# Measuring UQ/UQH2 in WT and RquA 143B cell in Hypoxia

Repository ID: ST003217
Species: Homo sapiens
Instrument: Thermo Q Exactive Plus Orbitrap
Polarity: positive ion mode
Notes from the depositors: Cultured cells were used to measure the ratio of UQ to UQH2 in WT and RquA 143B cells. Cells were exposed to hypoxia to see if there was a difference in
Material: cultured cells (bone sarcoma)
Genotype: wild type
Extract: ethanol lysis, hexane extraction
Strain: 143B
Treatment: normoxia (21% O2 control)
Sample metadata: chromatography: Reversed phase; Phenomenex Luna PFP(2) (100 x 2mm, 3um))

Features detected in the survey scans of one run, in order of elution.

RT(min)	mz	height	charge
4.53	604.520	1.0e5	-
4.53	625.442	9.4e4	-
4.53	617.611	5.3e4	-
4.53	933.516	4.9e4	1
4.53	696.468	5.8e4	-
4.54	724.503	7.8e4	-
4.54	765.582	8.8e4	-
4.54	623.387	5.2e4	-
4.54	661.436	1.1e5	1
4.54	638.628	9.2e4	-
4.54	789.903	6.0e4	-
4.54	609.589	1.8e5	-
4.54	641.565	1.1e5	1
4.54	637.532	5.3e4	-
4.55	609.505	4.7e4	-
4.55	619.600	1.1e5	-
4.55	639.626	5.1e4	-
4.55	642.653	5.1e4	-
4.55	961.790	4.8e4	-
4.55	601.605	1.5e5	-
4.55	693.533	1.4e5	-
4.56	627.598	1.8e5	-
4.56	614.546	1.7e5	-
4.56	669.441	1.5e5	1
4.56	826.562	5.9e4	-
4.56	960.767	4.8e4	-
4.56	777.561	4.7e4	-
4.56	961.799	4.6e4	-
4.56	776.598	8.4e4	-
4.56	662.596	1.0e5	-
4.56	660.586	6.9e4	-
4.56	874.783	5.2e4	-
4.57	620.605	1.2e5	1
4.57	672.608	5.9e4	-
4.57	668.568	5.4e4	-
4.57	784.693	5.0e4	-
4.57	635.522	4.3e4	-
4.57	649.521	1.4e5	1
4.57	631.471	1.3e5	-
4.57	605.458	1.3e5	1
4.57	657.487	7.4e4	-
4.57	751.580	5.6e4	-
4.57	653.630	4.3e4	-
4.57	622.503	1.9e5	1
4.57	686.588	1.5e5	-
4.57	693.556	1.4e5	1
4.57	670.620	1.3e5	1
4.57	652.609	1.3e5	1
4.57	629.616	1.2e5	-
4.57	792.681	1.2e5	-
4.57	791.628	1.2e5	-
4.57	728.525	1.1e5	-
4.57	705.603	9.4e4	-
4.57	753.557	9.1e4	-
4.57	800.609	9.0e4	-
4.57	816.626	8.4e4	1
4.57	682.652	8.3e4	-
4.57	805.590	6.1e4	-
4.57	865.656	4.9e4	-
4.58	650.625	1.5e5	-
4.58	658.654	1.3e5	1
4.58	764.630	7.7e4	-
4.58	730.574	6.3e4	-
4.58	643.433	6.1e4	1
4.58	725.578	5.1e4	-
4.58	624.600	9.8e4	1
4.58	792.582	1.3e5	-
4.58	876.667	1.2e5	1
4.58	676.663	5.7e4	-
4.58	730.565	5.6e4	-
4.58	830.708	5.3e4	-
4.58	656.634	4.5e4	-
4.58	807.645	1.6e5	-
4.58	636.550	1.2e5	1
4.58	601.524	6.0e4	-
4.59	641.514	1.6e5	-
4.59	730.560	4.8e4	-
4.59	608.578	1.8e5	-
4.59	863.681	1.3e5	-
4.59	642.507	7.8e4	-
4.59	800.607	7.5e4	-
4.59	619.517	6.8e4	-
4.59	662.578	6.7e4	-
4.59	619.619	4.4e4	-
4.59	792.568	1.3e5	-
4.60	677.569	1.2e5	1
4.61	679.445	1.6e5	-
4.61	837.685	1.5e5	-
4.61	924.272	9.4e4	1
4.61	620.612	6.0e4	-
4.61	629.624	8.9e4	-
4.61	618.553	9.2e4	-
4.61	602.585	1.0e5	-
4.61	789.887	6.2e4	-
4.61	642.667	5.8e4	-
4.61	872.737	4.7e4	-
4.62	765.541	8.7e4	-
4.62	696.472	8.1e4	-
4.62	625.477	4.6e4	-
4.62	627.623	7.2e4	-
4.62	804.574	4.4e4	-
4.62	724.506	1.6e5	1
4.62	798.541	8.1e4	-
4.62	676.605	7.3e4	-
4.62	649.538	5.1e4	-
4.63	753.548	8.3e4	-
4.63	606.596	7.9e4	1
4.63	893.711	5.8e4	-
4.63	767.577	1.3e5	-
4.63	601.606	8.6e4	-
4.63	620.597	5.7e4	-
4.63	629.541	5.5e4	-
4.63	752.538	1.9e5	-
4.63	616.631	1.6e5	-
4.63	702.619	4.3e4	-
4.63	624.589	4.3e4	-
4.63	840.722	8.4e4	-
4.63	658.646	5.1e4	-
4.63	754.558	1.2e5	-
4.63	749.593	1.1e5	-
4.63	723.520	1.1e5	-
4.63	804.587	7.7e4	-
4.63	664.090	6.0e4	-
4.63	670.410	5.7e4	-
4.63	690.539	5.1e4	-
4.64	781.567	1.4e5	-
4.64	733.445	9.5e4	-
4.64	848.649	9.2e4	-
4.64	680.238	8.6e4	-
4.64	728.458	1.9e5	-
4.64	654.577	8.1e4	-
4.64	777.574	7.0e4	-
4.64	606.381	5.4e4	-
4.64	837.583	1.3e5	-
4.64	721.499	1.1e5	-
4.64	663.088	9.8e4	-
4.64	862.700	9.4e4	-
4.64	893.698	8.2e4	-
4.64	664.822	4.9e4	-
4.65	732.938	1.6e5	1
4.65	603.534	1.2e5	-
4.65	808.411	7.2e4	-
4.65	662.956	7.1e4	-
4.65	633.412	4.9e4	-
4.65	608.575	1.4e5	-
4.65	798.532	1.2e5	-
4.65	863.680	1.1e5	-
4.65	755.558	9.8e4	-
4.65	664.020	9.1e4	1
4.65	791.620	8.7e4	-
4.65	789.902	8.3e4	-
4.65	716.556	5.5e4	-
4.65	776.578	1.0e5	-
4.65	619.627	5.6e4	-
4.65	737.683	5.0e4	-
4.65	806.405	1.0e5	-
4.65	892.695	8.6e4	-
4.65	627.613	7.8e4	-
4.65	640.634	6.6e4	-
4.65	761.871	4.3e4	-
4.66	648.432	5.9e4	-
4.66	642.655	5.3e4	-
4.66	836.565	1.7e5	-
4.66	749.578	7.6e4	-
4.66	807.406	8.4e4	-
4.66	776.569	1.0e5	-
4.66	652.652	7.0e4	-
4.67	862.721	9.7e4	-
4.67	920.736	4.3e4	-
4.67	601.617	1.3e5	-
4.67	847.659	8.1e4	-
4.67	799.542	7.7e4	-
4.67	826.570	7.5e4	1
4.67	640.645	6.2e4	-
4.67	830.570	4.4e4	-
4.68	616.624	1.6e5	1
4.68	798.541	9.3e4	-
4.68	617.614	4.9e4	-
4.68	833.655	8.9e4	-
4.68	761.208	6.1e4	-
4.68	679.453	4.9e4	-
4.68	865.661	4.7e4	-
4.68	805.585	4.3e4	-
4.68	605.524	5.5e4	-
4.68	830.558	4.8e4	-
4.68	793.586	1.3e5	-
4.68	839.715	9.3e4	-
4.68	729.533	5.7e4	-
4.69	832.683	1.9e5	1
4.69	619.611	8.6e4	-
4.69	818.573	6.8e4	-
4.69	760.208	6.7e4	-
4.69	853.667	5.7e4	-
4.69	894.718	4.8e4	-
4.69	767.573	1.6e5	-
4.69	677.570	1.2e5	1
4.69	741.564	6.6e4	-
4.69	690.628	5.9e4	-
4.69	806.647	5.8e4	-
4.69	807.640	4.7e4	-
